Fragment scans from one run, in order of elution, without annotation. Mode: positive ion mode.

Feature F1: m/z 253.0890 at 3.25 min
Mass: 59.061 81.071 108.927 116.968 123.117 126.937 132.963 168.984 193.003 195.036
norm. int.: 100 2 22 47 2 6 9 19 2 40

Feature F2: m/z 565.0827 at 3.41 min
Mass: 89.060 116.968 118.984 133.086 195.036 268.949 310.997 329.007 371.054 547.332
norm. int.: 11 65 4 5 100 6 7 10 69 3

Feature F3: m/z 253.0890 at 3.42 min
Mass: 59.061 108.927 116.968 119.085 126.937 132.963 150.955 168.984 193.002 195.036
norm. int.: 100 26 47 2 4 7 1 15 2 41

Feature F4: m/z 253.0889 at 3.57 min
Mass: 59.061 92.020 108.927 116.968 126.937 132.963 134.978 150.956 168.984 195.036
norm. int.: 100 2 17 42 2 4 1 2 11 41

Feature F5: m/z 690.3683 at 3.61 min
Mass: 60.082 86.097 104.107 125.000 184.073 185.077 478.328 496.339 497.343
norm. int.: 3 12 2 6 100 2 1 24 3

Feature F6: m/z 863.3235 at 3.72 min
Mass: 86.097 104.107 124.999 146.981 184.073 313.272 459.248 496.336 602.319 863.324
norm. int.: 15 3 3 5 100 2 3 3 2 10

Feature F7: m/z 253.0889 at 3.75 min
Mass: 59.061 81.070 108.927 109.102 116.968 126.937 132.963 150.956 168.984 195.036
norm. int.: 100 2 23 2 47 2 7 4 16 45

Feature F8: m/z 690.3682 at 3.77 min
Mass: 60.082 86.097 104.107 125.000 184.073 185.077 478.329 496.339 497.343
norm. int.: 2 13 5 6 100 2 1 28 3

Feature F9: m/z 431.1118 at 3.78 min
Mass: 85.065 89.060 116.968 134.978 152.989 195.036 237.082 281.168 343.217
norm. int.: 3 3 100 6 4 79 70 4 3

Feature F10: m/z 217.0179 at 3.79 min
Mass: 74.097 86.097 92.020 92.025 111.044 116.968 130.032 134.978 170.117 217.018
norm. int.: 4 5 5 4 4 5 9 6 14 100

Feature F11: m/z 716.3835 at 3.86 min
Mass: 58.040 60.082 86.097 104.107 125.000 184.073 185.077 504.343 522.355 523.358
norm. int.: 1 2 13 2 7 100 2 1 25 2

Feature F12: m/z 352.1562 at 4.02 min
Mass: 105.070 109.045 123.024 150.071 191.098 212.087 253.114 281.132 324.150 352.155
norm. int.: 12 19 21 12 13 17 12 24 100 12

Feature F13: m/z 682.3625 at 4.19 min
Mass: 57.071 83.050 147.117 337.023 393.085 525.180 581.242 637.304 638.307 682.362
norm. int.: 18 20 20 42 22 34 70 91 13 100

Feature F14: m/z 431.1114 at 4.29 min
Mass: 67.055 92.020 116.968 134.979 195.036 196.039 237.083 345.982 389.972 413.300
norm. int.: 3 11 100 10 81 2 84 3 3 3

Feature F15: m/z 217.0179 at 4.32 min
Mass: 79.894 80.948 83.086 97.108 116.968 124.017 130.032 136.936 217.018
norm. int.: 4 4 5 4 15 4 5 4 100

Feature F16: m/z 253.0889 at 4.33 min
Mass: 59.061 95.086 108.927 116.968 126.937 132.963 150.955 168.984 193.003 195.036
norm. int.: 100 2 34 44 4 10 5 21 4 46

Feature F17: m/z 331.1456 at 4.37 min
Mass: 98.984 147.080 220.124 223.148 235.148 235.170 237.163 251.142 299.120 331.146
norm. int.: 6 5 99 6 100 6 11 8 5 60

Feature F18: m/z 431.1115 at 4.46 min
Mass: 83.086 92.021 95.086 116.968 134.979 152.989 195.036 196.038 237.083 245.150
norm. int.: 2 3 3 100 12 3 99 2 87 2

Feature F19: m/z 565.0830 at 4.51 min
Mass: 89.060 116.968 118.984 133.086 195.036 196.039 268.950 310.997 329.007 371.054
norm. int.: 7 58 4 4 100 3 7 6 11 68

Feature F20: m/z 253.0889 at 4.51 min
Mass: 59.061 81.070 108.927 116.968 126.937 132.963 150.956 168.984 193.003 195.036
norm. int.: 100 1 29 47 5 9 2 18 3 46

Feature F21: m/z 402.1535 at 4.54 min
Mass: 70.053 83.061 89.060 92.021 105.070 173.021 241.094 257.090 374.147 402.153
norm. int.: 13 9 4 12 5 11 16 5 100 16

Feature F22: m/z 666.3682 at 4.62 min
Mass: 69.035 83.050 86.097 92.020 184.073 433.154 565.249 621.310 622.312 666.364
norm. int.: 4 11 3 3 25 13 14 100 14 3

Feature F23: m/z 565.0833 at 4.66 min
Mass: 89.060 116.968 118.984 133.086 184.855 195.036 268.949 310.995 329.007 371.054
norm. int.: 8 60 5 4 3 100 7 6 10 75

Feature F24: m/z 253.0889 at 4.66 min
Mass: 59.061 92.020 108.927 116.968 126.937 132.963 150.956 168.984 195.036 211.031
norm. int.: 100 3 34 51 5 9 3 20 39 4

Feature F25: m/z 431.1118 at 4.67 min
Mass: 85.065 92.022 116.968 134.979 152.988 195.036 237.083 237.107 238.086 389.973
norm. int.: 3 2 100 7 3 88 72 2 2 3

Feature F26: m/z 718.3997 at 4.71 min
Mass: 60.082 86.097 104.107 125.000 184.073 185.077 506.359 524.371 525.375
norm. int.: 3 13 3 7 100 2 2 22 3

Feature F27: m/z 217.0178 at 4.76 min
Mass: 67.982 74.097 86.097 101.872 116.969 130.032 217.017
norm. int.: 4 5 5 4 4 11 100

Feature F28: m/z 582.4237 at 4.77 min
Mass: 60.082 73.029 86.097 92.023 104.107 125.000 184.073 185.077 297.122 524.371
norm. int.: 2 1 11 3 1 6 100 1 2 26

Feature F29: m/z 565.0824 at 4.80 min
Mass: 89.060 116.968 118.984 133.086 195.036 268.949 310.996 329.007 371.054 372.058
norm. int.: 6 65 3 4 100 6 5 10 68 4

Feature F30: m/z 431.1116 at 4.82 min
Mass: 60.081 85.029 86.032 109.101 116.968 134.979 152.990 195.036 237.083 238.087
norm. int.: 2 8 3 2 100 8 6 94 93 2

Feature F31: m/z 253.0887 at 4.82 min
Mass: 59.061 108.927 116.968 126.937 132.963 150.956 150.973 168.984 193.003 195.036
norm. int.: 100 30 52 6 14 5 2 24 4 47

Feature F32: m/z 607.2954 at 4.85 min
Mass: 86.097 89.060 184.073 195.036 217.018 218.022 309.121 321.121 413.266 414.267
norm. int.: 5 8 16 4 100 7 58 4 59 4

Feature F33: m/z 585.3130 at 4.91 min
Mass: 73.029 89.060 116.968 134.979 152.989 195.036 196.039 271.143 299.139 300.143
norm. int.: 3 5 69 3 3 100 3 10 94 8

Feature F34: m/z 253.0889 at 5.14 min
Mass: 59.061 108.927 116.968 126.937 132.963 150.955 168.984 193.003 195.036 225.102
norm. int.: 100 23 43 3 7 3 11 1 40 3

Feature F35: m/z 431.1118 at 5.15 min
Mass: 92.019 92.025 116.968 134.979 152.989 195.036 237.083 238.087 311.294 312.296
norm. int.: 5 3 100 7 2 83 70 2 8 1

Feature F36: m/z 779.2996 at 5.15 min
Mass: 116.968 195.036 271.144 281.129 299.139 300.142 463.155 475.153 585.270
norm. int.: 19 23 6 2 100 8 3 2 3

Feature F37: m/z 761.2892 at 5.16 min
Mass: 116.968 184.073 195.036 253.133 281.128 285.124 297.124 299.138 463.158 475.157
norm. int.: 39 52 100 6 59 16 6 14 62 49

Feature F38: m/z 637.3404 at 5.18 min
Mass: 57.071 165.031 173.036 184.073 241.062 297.124 353.187 525.217 581.280 637.342
norm. int.: 11 100 13 18 22 24 65 13 25 100

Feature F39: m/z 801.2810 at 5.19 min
Mass: 92.019 92.025 217.018 277.131 309.085 309.121 310.124 321.120 607.253 608.254
norm. int.: 4 3 8 12 2 100 4 12 58 8

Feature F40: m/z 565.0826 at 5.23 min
Mass: 89.060 116.968 118.984 133.086 184.074 195.036 268.949 310.997 329.007 371.054
norm. int.: 13 61 4 7 5 100 7 6 10 63

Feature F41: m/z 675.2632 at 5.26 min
Mass: 86.097 88.093 116.968 184.073 195.036 365.696 407.141 490.741 673.475 675.265
norm. int.: 6 4 6 40 29 4 51 5 5 100

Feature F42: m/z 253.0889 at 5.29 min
Mass: 59.061 67.055 92.021 108.927 116.968 126.937 132.963 168.984 195.036 211.031
norm. int.: 100 2 6 40 49 6 15 23 42 2

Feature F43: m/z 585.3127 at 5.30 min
Mass: 73.029 116.968 134.978 152.988 195.036 196.039 271.144 299.139 300.141
norm. int.: 1 70 3 2 100 2 2 60 5

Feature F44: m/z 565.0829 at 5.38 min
Mass: 89.060 116.968 118.984 184.856 195.036 268.949 310.996 329.008 371.054 372.057
norm. int.: 8 56 5 4 100 8 6 10 69 4

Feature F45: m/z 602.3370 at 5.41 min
Mass: 81.019 94.027 178.120 217.018 221.174 222.180 250.177 266.172 406.293 408.308
norm. int.: 70 28 11 91 76 11 100 34 10 13

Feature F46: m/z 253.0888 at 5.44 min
Mass: 59.061 92.023 108.927 116.968 126.937 132.963 168.984 193.002 195.036 211.031
norm. int.: 100 4 28 48 5 9 17 3 44 3

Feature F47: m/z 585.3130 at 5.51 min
Mass: 73.029 89.060 92.023 116.968 134.979 152.989 195.036 196.039 299.139 300.142
norm. int.: 1 1 1 72 2 2 100 1 50 3

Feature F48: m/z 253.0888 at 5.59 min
Mass: 59.061 92.023 108.927 116.968 126.937 132.963 150.956 150.974 168.984 195.036
norm. int.: 100 3 38 44 5 12 4 3 23 39

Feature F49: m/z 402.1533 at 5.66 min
Mass: 70.053 83.061 173.021 200.068 216.062 229.092 241.094 374.147 375.150 402.153
norm. int.: 17 15 13 9 9 6 23 100 11 16

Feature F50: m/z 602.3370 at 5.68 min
Mass: 81.019 92.023 94.027 104.107 184.073 217.018 221.175 250.177 266.173 362.303
norm. int.: 40 10 15 10 13 100 57 51 13 5

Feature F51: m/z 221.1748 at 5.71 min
Mass: 58.066 81.019 94.027 98.976 108.042 116.986 118.984 119.049 161.030 178.122
norm. int.: 12 100 70 40 13 13 72 20 10 38

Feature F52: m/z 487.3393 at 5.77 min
Mass: 176.992 209.114 245.151 246.154 247.166 263.161 265.177 321.239 445.267 487.338
norm. int.: 5 8 100 5 29 52 49 5 21 78

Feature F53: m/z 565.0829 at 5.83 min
Mass: 89.060 116.968 133.086 184.856 195.036 268.950 310.996 329.007 371.054 372.056
norm. int.: 10 65 4 4 100 7 5 10 73 4

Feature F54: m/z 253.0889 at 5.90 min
Mass: 59.061 108.927 116.968 126.937 132.963 150.955 168.984 193.003 195.036 211.031
norm. int.: 100 39 45 6 12 5 22 3 38 2

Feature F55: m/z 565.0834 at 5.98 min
Mass: 89.060 104.107 116.968 133.086 195.036 268.949 310.996 329.007 340.254 371.054
norm. int.: 9 4 53 4 100 6 6 11 4 61

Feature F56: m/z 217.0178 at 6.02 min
Mass: 92.023 134.951 172.850 191.050 217.018
norm. int.: 16 4 5 4 100

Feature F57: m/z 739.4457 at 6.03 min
Mass: 114.913 217.018 283.284 339.250 342.313 515.268 516.271 544.404 545.420 739.446
norm. int.: 6 47 4 16 4 100 6 5 6 76

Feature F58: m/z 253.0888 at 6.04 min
Mass: 59.061 92.023 108.927 116.968 126.937 132.963 150.955 150.973 168.984 195.036
norm. int.: 100 2 38 51 6 8 5 2 24 45

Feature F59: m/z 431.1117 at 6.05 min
Mass: 92.019 92.024 116.968 134.979 152.989 162.195 195.036 196.039 237.083 399.887
norm. int.: 2 3 100 10 3 2 95 1 78 2

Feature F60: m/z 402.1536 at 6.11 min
Mass: 70.053 83.061 92.020 105.070 173.021 198.052 241.095 374.147 375.149 402.153
norm. int.: 15 10 11 5 9 5 15 100 9 16

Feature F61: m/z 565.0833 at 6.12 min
Mass: 89.060 116.968 118.984 184.856 195.036 268.949 310.997 329.007 371.054 372.058
norm. int.: 6 56 4 3 100 6 6 8 58 4

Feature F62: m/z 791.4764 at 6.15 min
Mass: 86.097 92.020 116.968 125.000 184.073 185.077 195.036 597.449 598.452 648.469
norm. int.: 16 13 4 13 100 10 3 62 4 3

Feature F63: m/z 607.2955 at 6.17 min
Mass: 89.060 92.022 103.963 164.032 182.005 217.018 218.021 301.140 413.267 414.268
norm. int.: 11 10 2 2 2 100 4 3 57 3

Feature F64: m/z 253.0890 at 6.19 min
Mass: 59.061 92.019 108.927 116.968 126.937 132.963 150.956 168.984 195.036 211.031
norm. int.: 100 2 34 50 6 9 4 21 43 4

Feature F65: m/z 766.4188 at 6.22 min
Mass: 61.929 92.022 128.057 137.170 408.010 422.436 548.918 654.810 766.421
norm. int.: 5 37 6 6 7 7 7 7 100

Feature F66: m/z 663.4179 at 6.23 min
Mass: 116.968 195.036 217.018 327.075 383.140 439.203 469.329 495.266 551.325 607.388
norm. int.: 65 100 21 15 16 16 24 34 10 9

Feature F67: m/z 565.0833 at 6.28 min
Mass: 89.060 116.968 118.984 133.086 195.036 268.949 310.997 329.007 371.054 372.058
norm. int.: 7 54 4 3 100 6 7 8 62 3

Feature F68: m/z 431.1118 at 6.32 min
Mass: 98.097 116.968 134.979 156.138 165.091 166.094 174.149 195.036 237.083 297.279
norm. int.: 6 100 10 9 9 3 20 83 81 8

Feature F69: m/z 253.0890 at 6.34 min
Mass: 59.061 92.025 108.927 116.968 126.937 132.963 150.956 168.984 193.003 195.036
norm. int.: 100 3 39 44 5 10 5 25 4 49

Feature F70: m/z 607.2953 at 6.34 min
Mass: 89.060 92.021 133.086 217.018 218.022 253.072 301.140 369.263 406.805 413.266
norm. int.: 11 10 3 100 5 3 5 3 3 57

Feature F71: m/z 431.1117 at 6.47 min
Mass: 85.065 92.024 116.968 134.979 152.989 195.036 237.083 345.988 389.972 413.346
norm. int.: 2 2 100 8 3 81 64 2 2 2

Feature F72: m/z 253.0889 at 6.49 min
Mass: 59.061 92.021 108.927 116.968 126.937 132.963 150.955 168.984 195.036 211.031
norm. int.: 100 3 34 52 4 10 3 23 44 3

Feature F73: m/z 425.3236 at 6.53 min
Mass: 55.929 69.070 92.021 92.026 278.811 417.273 425.323
norm. int.: 2 4 13 3 3 3 100

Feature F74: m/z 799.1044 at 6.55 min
Mass: 92.024 110.133 133.941 184.073 217.018 280.030 313.105 319.279 411.046 747.165
norm. int.: 2 1 1 12 100 1 1 1 29 1

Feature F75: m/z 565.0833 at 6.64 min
Mass: 89.060 116.968 118.984 133.086 159.015 195.036 268.950 310.996 329.007 371.054
norm. int.: 6 65 4 4 4 100 6 5 9 69

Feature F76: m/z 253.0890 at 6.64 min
Mass: 59.061 92.024 108.927 116.968 126.937 132.963 150.956 168.984 193.002 195.036
norm. int.: 100 4 35 45 6 11 4 22 2 44

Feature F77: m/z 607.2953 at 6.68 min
Mass: 89.060 119.875 133.086 155.936 217.018 218.021 301.141 413.265 414.268 441.780
norm. int.: 12 2 2 3 100 9 3 58 4 3

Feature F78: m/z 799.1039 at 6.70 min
Mass: 92.023 169.816 184.073 217.018 309.934 331.723 411.047 477.975 522.697 581.179
norm. int.: 2 2 18 100 2 2 28 1 1 1

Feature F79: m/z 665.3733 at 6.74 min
Mass: 92.022 116.968 195.036 217.018 471.344 472.348 495.267 496.268 497.264 608.389
norm. int.: 4 4 4 68 100 11 4 11 3 3

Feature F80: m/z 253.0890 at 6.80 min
Mass: 59.061 81.070 92.021 108.927 116.968 132.963 134.979 168.984 195.036 196.040
norm. int.: 100 1 2 10 39 3 2 6 43 1

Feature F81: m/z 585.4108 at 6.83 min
Mass: 81.070 92.022 109.101 116.968 195.036 287.158 299.138 361.232 567.400 585.409
norm. int.: 4 4 4 69 100 7 7 32 4 30

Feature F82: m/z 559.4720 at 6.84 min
Mass: 67.055 69.071 81.071 83.086 93.070 95.086 107.086 109.101 121.101 559.470
norm. int.: 20 28 31 17 16 71 17 17 30 100

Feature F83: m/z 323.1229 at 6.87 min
Mass: 57.070 62.982 63.044 210.997 323.123
norm. int.: 6 98 6 10 100

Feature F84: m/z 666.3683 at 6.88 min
Mass: 57.071 147.117 223.052 279.114 433.153 453.122 509.185 621.310 622.313 666.367
norm. int.: 15 11 29 13 11 10 19 100 16 23

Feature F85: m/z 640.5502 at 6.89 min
Mass: 57.071 223.052 224.055 279.114 280.117 454.126 510.189 511.191 622.313 623.316
norm. int.: 36 87 54 28 30 27 50 33 100 93

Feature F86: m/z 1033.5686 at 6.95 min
Mass: 189.016 217.018 218.022 301.141 413.265 414.269 643.291 644.295
norm. int.: 1 9 2 7 79 6 100 15

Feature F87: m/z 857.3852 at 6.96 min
Mass: 104.071 116.968 134.978 152.989 184.073 195.036 196.040 236.168 237.083 238.086
norm. int.: 3 98 11 4 4 100 3 5 89 2

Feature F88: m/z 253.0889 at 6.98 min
Mass: 59.061 81.070 92.019 108.927 116.968 132.963 150.956 168.983 193.003 195.036
norm. int.: 100 1 5 16 50 5 2 8 1 46

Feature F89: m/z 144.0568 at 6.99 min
Mass: 62.930 72.045 84.081 84.960 92.019 103.956 121.966 126.092 128.062 144.057
norm. int.: 19 3 9 15 6 7 100 3 7 39

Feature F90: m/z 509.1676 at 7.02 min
Mass: 57.071 123.117 141.070 159.080 193.812 223.051 241.063 328.073 397.060 453.123
norm. int.: 13 6 6 6 5 100 8 6 12 30

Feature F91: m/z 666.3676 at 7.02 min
Mass: 57.071 147.117 223.051 279.114 433.154 453.121 509.185 621.310 622.313 666.367
norm. int.: 13 11 25 11 11 9 16 100 15 22

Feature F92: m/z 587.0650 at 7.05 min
Mass: 92.022 95.086 116.968 195.035 196.039 217.018 310.244 393.035 394.040 536.975
norm. int.: 19 4 31 39 7 83 4 100 4 4

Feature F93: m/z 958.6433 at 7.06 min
Mass: 147.117 223.051 271.205 279.114 335.177 453.121 509.185 565.244 621.309 622.312
norm. int.: 9 46 13 16 10 17 27 9 100 33

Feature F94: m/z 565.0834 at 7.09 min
Mass: 89.060 116.968 195.036 223.051 268.950 329.008 371.054 397.309 433.333 529.423
norm. int.: 9 61 100 6 6 8 66 6 7 6

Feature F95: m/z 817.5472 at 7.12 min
Mass: 116.968 117.971 163.111 195.036 196.040 203.143 219.174 220.177 576.270 632.330
norm. int.: 37 4 21 46 11 7 100 6 3 4

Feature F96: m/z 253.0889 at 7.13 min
Mass: 59.061 92.022 108.927 116.968 126.937 132.963 168.984 193.003 195.036 211.031
norm. int.: 100 2 39 46 7 11 23 4 51 4

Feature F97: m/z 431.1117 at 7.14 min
Mass: 60.082 92.023 116.968 134.978 152.989 195.036 196.039 237.083 389.972 413.341
norm. int.: 21 4 100 10 4 97 2 71 2 2

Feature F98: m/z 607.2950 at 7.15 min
Mass: 89.060 92.020 133.086 171.006 184.073 195.035 217.018 218.021 226.287 413.266
norm. int.: 9 11 4 3 6 3 100 10 3 58

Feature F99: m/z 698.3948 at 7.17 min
Mass: 83.050 117.010 189.031 241.062 245.093 353.187 391.107 447.170 653.336 654.335
norm. int.: 74 47 32 16 15 18 14 31 100 15

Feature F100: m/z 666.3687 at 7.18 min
Mass: 57.071 92.025 147.117 223.052 279.114 433.150 509.185 621.310 622.313 666.375
norm. int.: 11 6 9 30 13 11 16 100 15 17

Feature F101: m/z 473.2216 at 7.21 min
Mass: 57.071 92.024 116.968 147.020 147.117 165.031 195.035 237.084 413.264 417.158
norm. int.: 27 22 51 51 31 41 49 34 53 100

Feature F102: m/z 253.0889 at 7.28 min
Mass: 59.061 95.086 108.927 116.968 126.937 132.963 134.979 150.956 168.984 195.036
norm. int.: 100 2 37 49 6 8 2 4 22 42

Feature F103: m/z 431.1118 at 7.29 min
Mass: 85.065 92.022 116.968 134.979 152.989 193.113 195.036 237.083 282.328 413.341
norm. int.: 3 10 100 7 2 2 75 74 2 3

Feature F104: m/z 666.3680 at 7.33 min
Mass: 57.071 92.019 92.024 217.018 223.052 433.153 509.184 621.310 622.308 666.366
norm. int.: 12 7 7 7 25 7 18 100 18 21

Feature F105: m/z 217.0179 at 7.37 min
Mass: 59.909 92.021 110.025 217.018
norm. int.: 4 16 4 100

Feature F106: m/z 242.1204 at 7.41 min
Mass: 92.021 93.048 98.975 106.065 116.986 201.044 214.090 242.120
norm. int.: 3 2 13 32 4 3 3 100

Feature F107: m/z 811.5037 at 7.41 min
Mass: 184.074 337.234 616.455 617.475 618.477 676.890
norm. int.: 19 4 4 100 14 3

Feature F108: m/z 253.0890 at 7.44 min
Mass: 59.061 81.070 108.927 116.968 126.937 132.963 150.955 168.984 193.003 195.036
norm. int.: 100 3 34 49 5 9 3 23 4 42

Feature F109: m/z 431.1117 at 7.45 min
Mass: 116.968 134.979 152.989 195.036 196.040 237.083 238.086 333.675 358.309 359.313
norm. int.: 100 10 3 95 2 81 3 2 3 3

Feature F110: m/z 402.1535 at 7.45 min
Mass: 70.053 83.061 173.021 198.052 212.068 229.094 241.094 257.090 374.147 402.153
norm. int.: 13 15 12 9 11 9 13 9 100 15

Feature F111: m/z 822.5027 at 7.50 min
Mass: 86.097 92.019 152.006 184.073 219.175 343.161 386.168 604.333 658.322 822.501
norm. int.: 10 8 8 100 86 7 89 25 7 66

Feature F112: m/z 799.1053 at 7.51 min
Mass: 86.097 92.021 104.107 125.000 184.073 217.018 337.277 408.020 411.047 412.052
norm. int.: 2 6 2 2 23 100 2 2 25 2

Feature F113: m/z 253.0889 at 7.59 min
Mass: 59.061 92.020 108.927 116.968 126.937 132.963 168.984 193.003 195.036 211.031
norm. int.: 100 5 41 50 5 10 20 5 45 4

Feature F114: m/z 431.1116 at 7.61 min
Mass: 90.977 116.045 116.968 134.979 195.036 196.038 237.083 254.104 382.437
norm. int.: 2 1 100 8 73 3 66 2 2

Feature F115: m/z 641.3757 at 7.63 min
Mass: 65.025 92.022 116.968 119.086 134.979 152.989 195.036 196.040 293.981 593.568
norm. int.: 1 6 70 17 2 2 100 2 1 1

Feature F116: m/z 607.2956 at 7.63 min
Mass: 89.060 92.020 92.025 133.086 184.075 217.018 217.039 301.139 403.110 413.266
norm. int.: 5 10 4 3 3 100 4 3 3 58

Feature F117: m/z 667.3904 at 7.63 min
Mass: 92.023 217.018 223.052 271.106 399.431 455.684 473.359 474.361 621.309 622.312
norm. int.: 24 91 5 4 4 5 100 18 21 16

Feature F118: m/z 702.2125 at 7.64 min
Mass: 73.047 91.058 223.063 225.042 285.010 299.062 355.071 359.029 371.100 429.089
norm. int.: 100 69 46 34 83 68 82 56 67 35

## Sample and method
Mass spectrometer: Q-Exactive MS
Study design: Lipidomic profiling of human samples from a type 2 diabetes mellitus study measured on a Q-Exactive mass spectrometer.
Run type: pooled QC
Title: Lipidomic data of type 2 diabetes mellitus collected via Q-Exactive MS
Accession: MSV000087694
